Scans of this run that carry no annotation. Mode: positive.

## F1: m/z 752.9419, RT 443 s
|m/z|Intensität (%)|
|-----|-----|
|70.0651|4|
|263.1393|26|
|264.1429|4|
|360.1920|100|
|361.1953|22|
|459.2601|4|
|752.9420|12|

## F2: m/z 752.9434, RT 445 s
|m/z|Intensität (%)|
|-----|-----|
|70.0652|4|
|263.1393|24|
|264.1425|3|
|360.1919|100|
|361.1952|21|
|459.2608|4|
|752.9421|14|

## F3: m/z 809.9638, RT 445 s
|m/z|Intensität (%)|
|-----|-----|
|263.1391|19|
|360.1918|100|
|361.1947|21|
|459.2598|4|
|809.9630|16|

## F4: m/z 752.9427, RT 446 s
|m/z|Intensität (%)|
|-----|-----|
|70.0651|4|
|263.1390|23|
|264.1431|3|
|360.1918|100|
|361.1953|21|
|362.1981|3|
|459.2606|4|
|752.9419|15|

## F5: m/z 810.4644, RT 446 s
|m/z|Intensität (%)|
|-----|-----|
|263.1391|20|
|360.1922|100|
|361.1953|21|
|459.2603|4|
|810.4654|16|

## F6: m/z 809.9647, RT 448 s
|m/z|Intensität (%)|
|-----|-----|
|263.1387|18|
|264.1431|3|
|360.1917|100|
|361.1953|20|
|459.2597|4|
|809.9625|16|

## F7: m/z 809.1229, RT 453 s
|m/z|Intensität (%)|
|-----|-----|
|70.0651|11|
|72.0808|3|
|86.0964|4|
|101.0709|3|
|169.1339|4|
|186.1231|4|
|197.1280|7|
|215.1380|5|
|229.1549|4|
|230.1132|8|
|245.1130|100|
|246.1161|10|
|263.1391|8|
|296.1958|5|
|342.1799|6|
|355.1630|3|
|360.1912|51|
|361.1956|9|
|453.2441|5|
|455.2641|5|
|566.3276|9|
|583.3235|12|
|584.3259|4|
|799.4683|7|
|799.9681|5|
|800.4708|3|
|807.4432|8|
|809.1218|55|

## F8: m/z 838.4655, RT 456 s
|m/z|Intensität (%)|
|-----|-----|
|70.0648|7|
|86.0962|4|
|101.0705|3|
|226.1173|4|
|229.1536|9|
|245.1126|100|
|246.1152|12|
|296.1973|3|
|340.1607|6|
|342.1798|7|
|453.2451|7|
|455.2644|6|
|583.3224|10|
|584.3264|4|
|653.3595|11|
|654.3650|3|
|827.4272|6|
|836.4678|8|
|836.9606|9|
|838.4651|51|

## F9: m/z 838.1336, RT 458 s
|m/z|Intensität (%)|
|-----|-----|
|70.0650|7|
|86.0964|3|
|101.0705|3|
|197.1276|3|
|226.1181|5|
|229.1546|7|
|245.1123|100|
|246.1160|12|
|296.1968|4|
|340.1599|6|
|342.1806|7|
|427.2694|3|
|453.2431|7|
|455.2652|7|
|583.3234|11|
|584.3270|4|
|638.3490|4|
|653.3599|12|
|654.3656|4|
|827.4255|5|
|836.4649|7|
|838.1321|60|

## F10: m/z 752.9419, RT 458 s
|m/z|Intensität (%)|
|-----|-----|
|70.0648|6|
|229.1551|5|
|245.1145|5|
|263.1385|34|
|264.1422|4|
|308.1966|3|
|360.1915|100|
|361.1940|21|
|459.2608|4|
|752.9377|21|

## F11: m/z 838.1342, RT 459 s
|m/z|Intensität (%)|
|-----|-----|
|70.0651|9|
|101.0707|3|
|197.1281|3|
|226.1186|4|
|229.1551|7|
|245.1128|100|
|246.1161|12|
|296.1978|4|
|340.1622|7|
|342.1817|7|
|453.2470|7|
|455.2660|7|
|583.3242|11|
|584.3271|4|
|653.3607|11|
|654.3647|4|
|827.4295|6|
|828.4326|3|
|836.4688|4|
|838.1343|54|

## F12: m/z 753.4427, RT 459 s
|m/z|Intensität (%)|
|-----|-----|
|70.0648|8|
|72.0802|5|
|183.1519|5|
|211.1451|4|
|229.1554|8|
|245.1142|7|
|263.1386|33|
|264.1402|5|
|360.1913|100|
|361.1949|18|
|362.1974|3|
|753.4417|19|

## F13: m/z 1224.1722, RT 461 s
|m/z|Intensität (%)|
|-----|-----|
|245.1125|9|
|566.3341|5|
|827.4271|4|
|1212.6703|3|
|1213.1833|5|
|1224.1729|100|

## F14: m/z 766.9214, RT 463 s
|m/z|Intensität (%)|
|-----|-----|
|70.0651|13|
|120.0816|5|
|169.1331|23|
|197.1279|8|
|199.1070|12|
|227.1027|27|
|229.1172|8|
|229.1548|7|
|245.1132|7|
|247.1292|5|
|268.2021|5|
|292.1301|5|
|296.1970|6|
|310.1404|23|
|311.1409|4|
|342.1814|9|
|344.1817|100|
|345.1849|16|
|381.2128|28|
|382.2151|5|
|409.2081|62|
|410.2104|11|
|455.2661|10|
|472.2913|5|
|480.2821|13|
|481.2838|4|
|508.2754|39|
|509.2797|8|
|555.3288|4|
|583.3232|30|
|584.3286|9|
|607.3441|62|
|608.3475|20|
|609.3499|5|
|764.4288|5|
|766.9210|60|

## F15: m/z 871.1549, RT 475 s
|m/z|Intensität (%)|
|-----|-----|
|70.0648|7|
|101.0704|3|
|197.1298|5|
|199.1082|9|
|226.1187|6|
|227.1032|26|
|228.1059|3|
|229.1186|6|
|247.1287|6|
|296.1976|7|
|326.1712|4|
|340.1611|11|
|342.1808|9|
|344.1816|100|
|345.1844|18|
|346.1879|4|
|425.2506|5|
|453.2455|12|
|454.2433|5|
|455.2666|9|
|456.2668|3|
|472.2426|3|
|472.2929|4|
|555.3305|3|
|583.3250|19|
|584.3262|7|
|636.3434|3|
|638.3502|5|
|653.3622|18|
|654.3674|6|
|842.9852|6|
|843.4866|5|
|865.1523|4|
|871.1562|96|

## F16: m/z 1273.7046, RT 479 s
|m/z|Intensität (%)|
|-----|-----|
|344.1806|12|
|1047.5875|5|
|1273.7039|100|

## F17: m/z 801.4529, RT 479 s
|m/z|Intensität (%)|
|-----|-----|
|70.0646|6|
|197.1272|4|
|229.1543|9|
|245.1127|13|
|263.1388|18|
|344.1804|6|
|360.1906|100|
|361.1944|18|
|696.3965|7|
|696.9017|11|
|799.4490|11|
|799.7925|7|
|801.4492|21|

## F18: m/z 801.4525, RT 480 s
|m/z|Intensität (%)|
|-----|-----|
|70.0646|9|
|72.0811|4|
|86.0962|3|
|197.1286|5|
|227.1016|4|
|229.1534|5|
|245.1141|16|
|246.1182|3|
|263.1379|19|
|264.1417|4|
|308.1956|4|
|344.1819|7|
|360.1914|100|
|361.1945|19|
|671.3779|4|
|696.4004|10|
|696.8998|9|
|697.3986|3|
|798.9291|5|
|799.1242|4|
|799.4484|7|
|799.7956|5|
|799.9311|5|
|801.4485|15|

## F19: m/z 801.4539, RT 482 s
|m/z|Intensität (%)|
|-----|-----|
|70.0648|7|
|229.1548|4|
|245.1136|15|
|263.1385|20|
|264.1411|3|
|344.1818|5|
|360.1920|100|
|361.1945|19|
|459.2586|5|
|638.3518|6|
|696.3972|12|
|696.9036|6|
|799.4521|6|
|801.4507|17|

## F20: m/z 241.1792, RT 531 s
|m/z|Intensität (%)|
|-----|-----|
|127.1106|14|
|144.0802|16|
|159.0679|78|
|172.0755|20|
|173.0830|100|
|186.0905|19|
|223.1672|11|
|241.1788|16|

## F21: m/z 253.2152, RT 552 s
|m/z|Intensität (%)|
|-----|-----|
|173.0829|69|
|184.0749|100|
|198.0907|41|
|200.1060|15|

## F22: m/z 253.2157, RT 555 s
|m/z|Intensität (%)|
|-----|-----|
|130.0642|4|
|144.0806|18|
|172.0750|7|
|173.0826|100|
|174.0896|3|
|184.0749|39|
|186.0908|13|
|198.0905|23|
|199.0990|4|
|200.1051|4|
|212.1065|7|

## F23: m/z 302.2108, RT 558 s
|m/z|Intensität (%)|
|-----|-----|
|144.0798|3|
|173.0824|54|
|174.0887|11|
|184.0752|9|
|186.0905|9|
|198.0923|4|
|284.2003|68|
|285.2034|16|
|302.2106|100|

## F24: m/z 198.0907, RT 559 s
|m/z|Intensität (%)|
|-----|-----|
|72.0804|2|
|154.0657|11|
|155.0705|4|
|167.0716|4|
|168.0790|3|
|169.1322|2|
|180.0792|2|
|183.0670|41|
|184.0728|14|
|196.0751|33|
|198.0907|100|

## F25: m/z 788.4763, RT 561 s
|m/z|Intensität (%)|
|-----|-----|
|278.1507|100|
|279.1541|17|
|296.1618|3|
|533.3129|15|
|534.3156|5|

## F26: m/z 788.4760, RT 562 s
|m/z|Intensität (%)|
|-----|-----|
|278.1507|100|
|279.1539|18|
|296.1620|4|
|533.3118|15|
|534.3156|6|

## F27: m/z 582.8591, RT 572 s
|m/z|Intensität (%)|
|-----|-----|
|229.1549|4|
|376.2597|9|
|395.2318|100|
|395.7340|56|
|396.2350|17|
|404.2377|37|
|404.7399|16|
|405.2418|5|
|582.8571|70|

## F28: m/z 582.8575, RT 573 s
|m/z|Intensität (%)|
|-----|-----|
|376.2579|7|
|395.2322|100|
|395.7341|54|
|396.2341|12|
|404.2375|41|
|404.7390|18|
|405.2402|5|
|582.8573|54|

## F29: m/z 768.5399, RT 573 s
|m/z|Intensität (%)|
|-----|-----|
|376.2587|53|
|377.2618|11|
|393.2850|20|
|394.2881|6|
|395.2324|13|
|395.7342|5|
|398.2406|100|
|404.2379|6|
|582.8578|11|
|583.3594|7|

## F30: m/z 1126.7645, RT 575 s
|m/z|Intensität (%)|
|-----|-----|
|376.2588|100|
|377.2624|21|
|751.5110|22|
|752.5125|10|

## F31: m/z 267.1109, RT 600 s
|m/z|Intensität (%)|
|-----|-----|
|158.0597|8|
|159.0671|100|
|172.0750|29|
|173.0834|7|
|184.0760|21|
|186.0915|5|
|198.0901|15|

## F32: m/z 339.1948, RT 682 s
|m/z|Intensität (%)|
|-----|-----|
|166.0849|46|
|210.1173|100|
|228.1259|95|
|314.1798|62|

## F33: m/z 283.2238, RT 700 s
|m/z|Intensität (%)|
|-----|-----|
|173.0843|100|
|186.0918|15|
|283.2235|25|

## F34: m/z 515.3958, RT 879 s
|m/z|Intensität (%)|
|-----|-----|
|71.0853|3|
|85.1019|5|
|95.0858|4|
|112.0283|29|
|131.0018|12|
|223.0494|20|
|231.1439|38|
|240.1490|3|
|295.1954|17|
|296.1979|3|
|313.2058|12|
|313.2743|4|
|331.2154|5|
|350.2585|100|
|350.7600|39|
|351.2621|9|
|387.2424|17|
|388.2457|4|
|515.3973|37|

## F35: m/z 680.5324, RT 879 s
|m/z|Intensität (%)|
|-----|-----|
|231.1435|13|
|350.2592|79|
|350.7606|35|
|351.2623|9|
|353.2673|100|
|354.2713|16|
|515.3978|34|
|515.8996|23|
|516.4012|8|

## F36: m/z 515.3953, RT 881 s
|m/z|Intensität (%)|
|-----|-----|
|71.0855|3|
|85.1012|5|
|95.0857|4|
|112.0283|25|
|131.0015|13|
|223.0491|21|
|231.1434|41|
|240.1492|4|
|295.1953|18|
|296.1991|3|
|313.2068|11|
|313.2761|4|
|331.2167|6|
|350.2591|100|
|350.7606|41|
|351.2624|10|
|387.2429|17|
|388.2455|4|
|515.3973|37|

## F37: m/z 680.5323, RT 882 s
|m/z|Intensität (%)|
|-----|-----|
|231.1436|17|
|350.2591|81|
|350.7606|34|
|351.2621|8|
|353.2674|100|
|354.2709|17|
|515.3981|37|
|515.8992|23|
|516.4009|8|

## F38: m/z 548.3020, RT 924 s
|m/z|Intensität (%)|
|-----|-----|
|119.0859|100|
|120.0893|11|
|133.0655|11|
|135.0810|4|
|263.1286|8|
|531.2736|14|

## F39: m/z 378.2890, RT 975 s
|m/z|Intensität (%)|
|-----|-----|
|95.0854|6|
|112.0281|14|
|131.0017|32|
|149.0134|5|
|223.0490|8|
|245.1585|5|
|267.2706|7|
|323.2270|29|
|324.2300|4|
|341.2379|17|
|341.3058|11|
|359.2485|6|
|378.2890|100|

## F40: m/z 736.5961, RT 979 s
|m/z|Intensität (%)|
|-----|-----|
|245.1575|4|
|378.2895|26|
|378.7911|12|
|379.2914|3|
|381.2975|100|
|382.3021|21|
|557.4424|16|
|557.9450|10|
|558.4489|3|
|563.5038|7|

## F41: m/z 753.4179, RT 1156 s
|m/z|Intensität (%)|
|-----|-----|
|119.0854|4|
|753.4186|100|

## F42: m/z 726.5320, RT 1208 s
|m/z|Intensität (%)|
|-----|-----|
|91.0545|4|
|111.0443|5|
|119.0860|100|
|120.0887|9|
|129.0546|4|
|135.0816|4|
|681.4710|11|
|682.4758|3|
|726.5328|27|

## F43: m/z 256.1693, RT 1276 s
|m/z|Intensität (%)|
|-----|-----|
|173.0848|56|
|174.0890|6|
|184.0768|12|
|198.0926|10|
|200.1083|5|
|256.1706|100|

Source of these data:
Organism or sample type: Burkholderia
MS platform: impact
Medium: LB
Extract: solid-phase extraction
Time: 24 h
Study: Burkholderia trimethoprim LB
Repository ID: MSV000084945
